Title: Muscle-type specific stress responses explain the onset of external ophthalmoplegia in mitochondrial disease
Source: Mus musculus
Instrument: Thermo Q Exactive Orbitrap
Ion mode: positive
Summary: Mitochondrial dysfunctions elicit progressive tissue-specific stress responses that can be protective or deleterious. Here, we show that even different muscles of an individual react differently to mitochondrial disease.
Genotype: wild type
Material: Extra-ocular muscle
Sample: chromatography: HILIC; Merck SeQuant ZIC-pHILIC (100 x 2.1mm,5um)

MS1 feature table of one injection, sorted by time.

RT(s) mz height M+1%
141 101.060 9.4e5 -
141 229.180 8.8e5 -
141 135.117 7.1e5 -
141 253.143 6.3e5 -
141 265.196 5.6e5 -
141 343.133 5.6e5 -
141 279.159 5.2e5 -
141 480.353 5.2e5 -
141 286.201 4.7e5 -
141 336.217 4.3e5 -
141 221.154 4.3e5 -
141 284.186 4.0e5 -
141 287.185 3.9e5 -
141 296.186 3.7e5 -
141 312.253 3.6e5 -
141 263.149 3.5e5 -
141 324.238 3.0e5 -
142 310.222 1.9e6 -
142 195.138 1.9e6 -
142 230.175 1.8e6 -
142 225.148 1.8e6 -
142 227.128 1.6e6 -
142 239.164 1.4e6 -
142 255.195 1.4e6 -
142 294.243 1.0e6 -
142 252.181 9.4e5 -
142 300.700 8.0e5 -
142 237.185 7.0e5 -
142 334.186 6.5e5 -
142 239.200 6.3e5 -
142 229.107 6.3e5 -
142 276.217 5.8e5 -
142 163.112 5.7e5 -
142 289.237 5.2e5 -
142 486.362 4.6e5 -
142 161.132 4.3e5 -
142 235.133 4.3e5 -
142 179.143 4.2e5 -
142 191.107 4.1e5 -
142 340.233 3.9e5 -
142 283.154 3.8e5 -
142 336.311 3.7e5 -
142 205.122 3.0e5 -
143 244.227 1.9e6 -
143 279.180 1.7e6 -
143 209.154 1.4e6 -
143 233.138 1.2e6 -
143 258.206 1.1e6 -
143 306.191 1.0e6 -
143 526.293 9.3e5 -
143 304.175 9.0e5 -
143 272.222 9.0e5 -
143 269.175 8.4e5 -
143 262.165 8.2e5 -
143 288.181 7.4e5 -
143 294.191 7.2e5 -
143 209.117 6.7e5 -
143 301.248 6.7e5 -
143 251.164 6.4e5 -
143 526.314 5.7e5 -
143 332.170 5.7e5 -
143 249.170 5.4e5 -
143 329.153 5.3e5 -
143 217.163 4.8e5 -
143 307.190 4.7e5 -
143 265.180 4.4e5 -
143 306.155 4.3e5 -
143 266.196 4.0e5 -
143 525.302 3.0e5 -
144 278.152 1.8e6 -
144 260.186 1.6e6 -
144 258.170 1.0e6 -
144 213.185 9.5e5 -
144 239.128 8.2e5 -
144 247.154 6.3e5 -
144 277.164 5.8e5 -
144 306.206 5.0e5 -
144 362.181 4.5e5 -
144 464.314 4.5e5 -
144 177.127 4.5e5 -
144 320.171 3.4e5 -
145 318.191 1.4e6 -
145 201.149 1.3e6 -
145 197.154 1.2e6 -
145 244.154 8.1e5 -
145 248.186 7.1e5 -
145 259.190 5.7e5 -
145 207.138 5.3e5 -
145 282.191 4.9e5 -
145 250.165 4.8e5 -
145 418.280 4.7e5 -
145 290.233 4.5e5 -
145 131.086 3.5e5 -
145 118.065 3.5e5 -
145 375.322 3.3e5 -
146 211.169 1.7e6 -
146 238.165 1.5e6 -
146 183.138 1.5e6 -
146 267.159 9.1e5 -
146 245.138 8.8e5 -
146 252.159 8.6e5 -
146 234.170 8.4e5 -
146 207.159 8.0e5 -
146 127.112 6.1e5 -
146 262.201 5.7e5 -
146 350.217 5.6e5 -
146 203.091 5.5e5 -
146 331.175 4.9e5 -
146 284.170 4.7e5 -
146 175.148 4.3e5 -
146 149.133 4.0e5 -
146 334.222 3.9e5 -
146 357.215 3.4e5 -
148 230.212 1.6e6 -
148 230.139 1.1e6 -
148 290.160 7.5e5 -
148 231.159 6.9e5 -
148 217.143 6.5e5 -
148 123.117 4.5e5 -
148 478.293 4.2e5 -
149 246.170 1.6e6 -
149 249.148 1.6e6 -
149 192.115 1.0e6 -
149 199.169 7.6e5 -
149 135.080 6.4e5 -
149 608.385 5.9e5 -
149 342.140 5.1e5 -
149 298.186 4.8e5 -
149 177.091 3.3e5 -
149 157.122 3.2e5 -
150 211.133 2.0e6 -
150 480.308 1.8e6 -
150 366.212 1.4e6 -
150 248.149 1.3e6 -
150 325.249 1.3e6 -
150 268.212 1.2e6 -
150 564.359 7.5e5 -
150 214.180 7.4e5 -
150 210.126 7.2e5 -
150 203.128 6.6e5 -
150 349.186 6.3e5 -
150 200.201 5.7e5 -
150 300.181 5.5e5 -
150 222.149 5.3e5 -
150 245.175 5.1e5 -
150 256.154 4.4e5 -
150 236.164 4.3e5 -
150 137.133 3.8e5 -
150 194.112 3.8e5 -
150 273.133 3.7e5 -
150 115.075 3.7e5 -
151 202.180 2.0e6 -
151 188.165 1.6e6 -
151 153.091 1.4e6 -
151 198.185 1.4e6 -
151 304.285 8.5e5 -
151 204.159 6.8e5 -
151 301.164 6.6e5 -
151 311.233 5.7e5 -
151 235.169 5.5e5 -
151 352.197 5.4e5 -
151 520.275 4.7e5 -
151 87.044 4.4e5 -
151 163.075 4.2e5 -
151 301.216 3.9e5 -
151 289.164 3.8e5 -
151 167.143 3.8e5 -
151 502.293 3.5e5 -
151 147.080 3.4e5 -
151 323.233 3.3e5 -
151 181.159 3.2e5 -
151 289.293 2.9e5 -
152 199.096 2.0e6 -
152 213.112 1.7e6 -
152 346.222 1.7e6 -
152 191.128 1.2e6 -
152 520.333 1.1e6 -
152 231.123 1.0e6 -
152 242.175 8.2e5 -
152 133.101 8.0e5 -
152 264.181 6.8e5 -
152 149.096 5.5e5 -
152 87.080 4.1e5 -
152 177.149 3.9e5 -
152 163.148 3.9e5 -
153 187.133 2.0e6 -
153 476.306 1.6e6 -
153 234.134 1.5e6 -
153 220.146 8.2e5 -
153 274.165 7.9e5 -
153 208.154 6.3e5 -
153 219.123 5.6e5 -
153 481.312 4.7e5 -
153 147.117 4.1e5 -
153 57.070 2.6e5 -
155 240.144 1.3e6 -
155 288.093 1.2e6 -
155 270.218 1.1e6 -
155 319.259 9.8e5 -
155 223.118 9.8e5 -
